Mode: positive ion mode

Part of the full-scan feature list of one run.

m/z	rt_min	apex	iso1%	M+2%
215.124	16.23	3.3e1	-	-
438.376	16.24	1.4e2	-	-
638.634	16.24	1.1e2	-	-
652.637	16.24	9.5e1	-	-
584.475	16.24	9.1e1	-	-
658.595	16.24	8.9e1	-	-
470.447	16.24	7.1e1	-	-
313.231	16.24	6.6e1	-	-
727.603	16.24	5.9e1	-	-
426.382	16.24	5.3e1	-	-
704.508	16.24	4.2e1	-	-
705.672	16.24	3.8e1	-	-
503.416	16.24	9.2e1	-	-
435.356	16.24	9.1e1	-	-
475.381	16.24	8.5e1	-	-
700.535	16.24	7.2e1	-	-
645.584	16.24	6.2e1	-	-
747.537	16.24	5.7e1	-	-
672.504	16.24	5.6e1	-	-
713.602	16.24	5.5e1	-	-
354.285	16.24	5.5e1	-	-
368.305	16.24	5.1e1	-	-
485.471	16.24	3.8e1	-	-
581.560	16.25	1.4e2	-	-
509.456	16.25	1.2e2	-	-
547.473	16.25	1.2e2	-	-
557.440	16.25	1.1e2	-	-
626.534	16.25	1.1e2	-	-
505.435	16.25	1.0e2	-	-
513.396	16.25	1.0e2	-	-
627.519	16.25	9.5e1	-	-
479.422	16.25	9.3e1	-	-
635.604	16.25	8.9e1	-	-
411.354	16.25	7.7e1	-	-
575.402	16.25	5.8e1	-	-
393.304	16.25	5.4e1	-	-
461.262	16.25	4.9e1	-	-
598.615	16.25	4.1e1	-	-
486.493	16.25	3.8e1	-	-
612.161	16.25	3.3e1	-	-
589.514	16.26	1.2e2	-	-
424.360	16.26	1.1e2	-	-
379.299	16.26	1.1e2	-	-
630.175	16.26	9.2e1	-	-
684.583	16.26	9.0e1	-	-
657.546	16.26	8.1e1	-	-
541.432	16.26	7.3e1	-	-
677.636	16.26	6.6e1	-	-
457.344	16.26	5.6e1	-	-
354.281	16.26	5.4e1	-	-
702.676	16.26	4.9e1	-	-
605.559	16.27	1.2e2	-	-
481.426	16.27	9.1e1	-	-
501.396	16.27	8.7e1	-	-
569.565	16.27	8.3e1	-	-
642.185	16.27	6.1e1	-	-
365.278	16.27	5.6e1	-	-
675.626	16.27	5.5e1	-	-
371.095	16.27	5.3e1	-	-
788.588	16.27	4.8e1	-	-
643.192	16.27	4.7e1	-	-
630.447	16.27	4.4e1	-	-
458.351	16.27	4.2e1	-	-
774.556	16.27	3.9e1	-	-
644.190	16.27	3.8e1	-	-
512.502	16.28	1.4e2	43	-
558.481	16.28	1.3e2	-	-
485.368	16.28	1.1e2	-	-
559.466	16.28	1.1e2	-	-
477.395	16.28	1.0e2	-	-
664.644	16.28	9.9e1	-	-
453.386	16.28	8.6e1	-	-
692.646	16.28	8.2e1	-	-
515.410	16.28	8.1e1	-	-
726.616	16.28	6.8e1	-	-
472.364	16.28	4.6e1	-	-
678.233	16.28	3.6e1	-	-
420.347	16.28	3.4e1	-	-
684.184	16.28	3.2e1	-	-
535.481	16.29	1.3e2	-	-
542.424	16.29	1.3e2	-	-
629.531	16.29	1.0e2	-	-
676.639	16.29	9.9e1	-	-
459.338	16.29	9.4e1	-	-
502.419	16.29	8.3e1	-	-
469.353	16.29	7.7e1	-	-
499.394	16.29	7.7e1	-	-
486.380	16.29	6.5e1	-	-
484.479	16.29	6.2e1	-	-
500.495	16.29	5.8e1	-	-
621.586	16.29	1.2e2	-	-
449.365	16.29	9.7e1	-	-
463.380	16.29	9.7e1	-	-
599.498	16.29	9.4e1	-	-
322.287	16.29	4.2e1	-	-
282.273	16.29	3.7e1	-	-
612.510	16.30	1.4e2	-	-
452.399	16.30	1.3e2	-	-
650.622	16.30	1.2e2	-	-
466.416	16.30	1.2e2	-	-
